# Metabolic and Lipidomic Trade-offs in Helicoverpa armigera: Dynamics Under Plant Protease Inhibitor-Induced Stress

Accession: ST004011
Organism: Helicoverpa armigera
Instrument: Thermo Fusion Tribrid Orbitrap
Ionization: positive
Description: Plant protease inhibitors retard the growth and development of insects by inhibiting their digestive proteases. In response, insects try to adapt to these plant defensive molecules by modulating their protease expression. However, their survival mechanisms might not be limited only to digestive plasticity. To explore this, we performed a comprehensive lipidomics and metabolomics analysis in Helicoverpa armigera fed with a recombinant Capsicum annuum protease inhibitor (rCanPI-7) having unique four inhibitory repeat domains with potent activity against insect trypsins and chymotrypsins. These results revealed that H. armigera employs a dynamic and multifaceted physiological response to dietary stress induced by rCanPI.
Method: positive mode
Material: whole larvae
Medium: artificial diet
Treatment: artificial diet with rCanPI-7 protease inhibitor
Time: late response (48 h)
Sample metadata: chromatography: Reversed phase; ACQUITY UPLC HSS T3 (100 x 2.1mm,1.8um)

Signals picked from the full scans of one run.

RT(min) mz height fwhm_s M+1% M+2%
8.00 368.425 3.6e5 22 29 -
8.00 738.552 1.1e5 18 44 -
8.00 879.252 4.8e4 35 - -
8.00 439.339 4.2e4 24 - -
8.03 437.324 1.5e5 15 - -
8.03 593.396 8.2e4 13 37 -
8.03 579.499 7.0e4 13 38 -
8.06 633.484 1.2e5 16 38 -
8.06 316.321 4.5e4 11 - -
8.06 390.781 4.4e4 20 - -
8.06 957.571 4.2e4 13 73 -
8.06 762.494 4.2e4 9 - -
8.10 353.341 3.3e5 15 22 -
8.10 370.368 9.4e4 13 - -
8.10 728.487 6.2e4 22 38 -
8.10 386.399 6.1e4 19 - -
8.10 541.353 6.0e4 13 - -
8.10 375.323 4.8e4 15 - -
8.10 712.492 4.5e4 15 - -
8.19 442.353 1.4e5 13 29 -
8.19 645.497 1.4e5 22 33 -
8.22 476.373 1.5e5 13 25 -
8.22 379.357 8.9e4 19 27 -
8.22 507.366 8.5e4 17 29 -
8.22 764.538 5.4e4 11 - -
8.22 502.410 4.9e4 19 - -
8.25 568.428 8.4e4 17 45 -
8.28 685.516 9.1e4 19 - -
8.28 634.876 5.9e4 22 - -
8.31 1006.662 2.4e5 19 60 36
8.31 1197.334 7.4e4 23 121 -
8.31 1027.591 5.5e4 8 - -
8.35 679.526 7.0e5 19 42 -
8.35 454.462 2.7e5 13 30 -
8.35 446.119 2.6e5 234 - -
8.35 340.357 2.6e5 13 32 -
8.35 1011.617 2.2e5 11 58 29
8.35 367.357 2.1e5 13 20 -
8.35 732.563 2.0e5 17 58 -
8.35 430.914 1.9e5 41 - -
8.35 991.467 1.8e5 39 50 -
8.35 687.481 1.5e5 24 - -
8.35 454.498 1.3e5 13 39 -
8.35 551.425 1.2e5 13 40 -
8.35 511.829 1.1e5 12 - -
8.35 566.889 1.1e5 28 - -
8.35 786.565 7.1e4 23 - -
8.35 423.275 7.0e4 36 - -
8.35 721.537 6.7e4 9 - -
8.35 692.835 6.6e4 13 - -
8.35 322.295 6.5e4 37 - -
8.35 483.366 5.5e4 10 - -
8.35 641.414 5.1e4 17 - -
8.35 981.701 5.0e4 15 - -
8.35 582.546 4.8e4 21 - -
8.35 621.394 4.8e4 10 - -
8.35 438.327 4.6e4 8 - -
8.35 316.212 4.6e4 30 - -
8.35 448.116 4.4e4 33 - -
8.35 301.141 4.2e4 19 - -
8.38 461.419 1.8e5 17 - -
8.38 485.442 1.2e5 17 - -
8.38 481.328 1.1e5 21 - -
8.38 498.902 1.0e5 32 - -
8.38 467.301 9.2e4 63 58 -
8.38 428.385 9.0e4 28 - -
8.38 226.951 7.5e4 97 - -
8.38 556.860 7.0e4 45 - -
8.38 621.471 7.0e4 17 - -
8.38 424.897 6.7e4 23 - -
8.38 688.521 6.6e4 41 - -
8.38 624.848 6.3e4 21 - -
8.38 1060.458 6.3e4 26 - -
8.38 634.503 6.0e4 8 - -
8.38 702.864 5.9e4 17 - -
8.38 577.869 5.9e4 10 - -
8.38 693.542 5.8e4 28 - -
8.38 465.371 5.6e4 17 - -
8.38 660.518 5.0e4 34 - -
8.38 389.339 4.7e4 8 - -
8.38 429.405 4.5e4 30 - -
8.38 336.311 4.3e4 68 - -
8.38 328.834 4.2e4 12 - -
8.41 671.486 7.6e5 43 - -
8.41 288.922 1.1e5 100 - -
8.41 420.885 9.6e4 50 - -
8.41 687.460 6.5e4 15 - -
8.44 462.395 1.3e5 13 - -
8.44 631.493 1.1e5 23 - -
8.44 637.516 1.0e5 9 - -
8.44 688.485 7.5e4 13 - -
8.44 619.455 4.9e4 19 - -
8.44 620.525 4.8e4 21 - -
8.44 1049.426 4.5e4 24 - -
8.47 727.524 9.2e5 7 44 -
8.47 597.449 8.5e5 9 37 9
8.47 637.442 5.5e5 7 43 -
8.47 460.415 5.1e5 15 - -
8.47 820.547 4.9e5 26 54 -
8.47 818.532 4.3e5 9 47 -
8.47 701.509 3.1e5 7 49 -
8.47 836.542 3.0e5 9 56 -
8.47 749.505 2.8e5 7 66 -
8.47 595.494 2.7e5 11 44 -
8.47 1098.834 2.5e5 9 78 32
8.47 767.505 2.2e5 7 - -
8.47 737.518 2.2e5 7 44 -
8.47 619.431 2.0e5 7 - -
8.47 638.499 1.8e5 15 36 -
8.47 638.536 1.8e5 11 28 -
8.47 761.518 1.7e5 9 - -
8.47 593.478 1.6e5 19 35 -
8.47 631.434 1.5e5 9 40 -
8.47 682.526 1.5e5 17 52 -
8.47 804.553 1.4e5 7 - -
8.47 425.378 1.2e5 17 - -
8.47 660.426 1.1e5 9 - -
8.47 635.425 1.0e5 11 - -
8.47 780.515 1.0e5 9 - -
8.47 723.491 9.5e4 7 - -
8.47 806.568 9.2e4 9 - -
8.47 475.378 8.3e4 24 - -
8.47 643.455 8.3e4 17 - -
8.47 611.428 8.1e4 9 - -
8.47 633.471 6.9e4 19 - -
8.47 423.304 6.1e4 11 - -
8.47 738.552 6.0e4 11 - -
8.47 407.368 6.0e4 15 - -
8.47 678.567 5.4e4 24 - -
8.47 636.520 5.2e4 46 - -
8.47 275.200 4.7e4 50 - -
8.47 543.402 4.4e4 13 - -
8.50 763.534 1.1e6 7 52 14
8.50 758.579 1.1e6 9 46 27
8.50 932.625 1.1e6 9 60 -
8.50 740.568 9.9e5 9 45 -
8.50 666.531 9.8e5 15 46 -
8.50 822.563 7.8e5 15 51 12
8.50 812.542 7.8e5 7 53 -
8.50 484.453 7.0e5 17 38 -
8.50 613.444 5.6e5 9 36 -
8.50 608.489 5.1e5 28 39 -
8.50 725.506 4.8e5 7 49 -
8.50 834.586 4.4e5 13 40 21
8.50 937.581 4.3e5 9 57 -
8.50 820.607 4.3e5 13 51 15
8.50 785.515 4.0e5 9 - -
8.50 557.457 3.5e5 35 43 -
8.50 639.458 3.5e5 9 56 -
8.50 758.535 3.0e5 30 - -
8.50 842.590 2.7e5 9 - -
8.50 312.326 2.5e5 17 20 -
8.50 719.508 2.4e5 9 51 -
8.50 485.454 2.4e5 17 - -
8.50 794.591 2.3e5 9 46 -
8.50 484.500 2.2e5 15 - -
8.50 484.439 2.1e5 17 - -
8.50 794.531 2.1e5 19 - -
8.50 589.444 2.1e5 13 28 -
8.50 700.492 1.9e5 9 29 -
8.50 928.540 1.5e5 37 - -
8.50 584.488 1.3e5 31 - -
8.50 748.513 1.3e5 15 - -
8.50 868.568 1.2e5 7 - -
8.50 989.920 1.2e5 9 - -
8.50 747.552 1.1e5 15 - -
8.50 876.803 1.1e5 19 - -
8.50 856.569 1.1e5 9 - -
8.50 741.490 9.2e4 9 - -
8.50 652.515 9.1e4 24 - -
8.50 723.542 9.1e4 13 - -
8.50 741.552 8.6e4 11 - -
8.50 573.451 8.3e4 19 - -
8.50 603.461 8.2e4 11 - -
8.50 640.516 8.2e4 15 - -
8.50 633.450 7.7e4 7 - -
8.50 974.730 7.1e4 13 - -
8.50 779.506 6.8e4 9 - -
8.50 313.237 6.6e4 43 - -
8.50 844.606 6.6e4 7 - -
8.50 784.549 6.4e4 7 - -
8.50 792.540 6.4e4 11 - -
8.50 796.511 6.1e4 15 - -
8.50 971.494 5.8e4 32 - -
8.50 333.167 5.6e4 15 - -
8.50 549.451 5.5e4 57 - -
8.50 628.515 5.5e4 24 - -
8.50 808.583 5.3e4 9 - -
8.50 579.489 4.6e4 17 - -
8.50 394.353 4.6e4 91 - -
8.50 643.534 4.6e4 11 - -
8.50 463.378 4.2e4 24 - -
8.50 806.591 4.2e4 7 - -
8.53 506.454 8.0e5 19 28 -
8.53 633.509 3.0e5 19 34 -
8.53 714.552 2.2e5 15 38 -
8.53 664.516 1.8e5 19 40 -
8.53 647.499 1.3e5 11 39 -
8.53 384.384 1.3e5 11 - -
8.53 606.472 8.1e4 15 - -
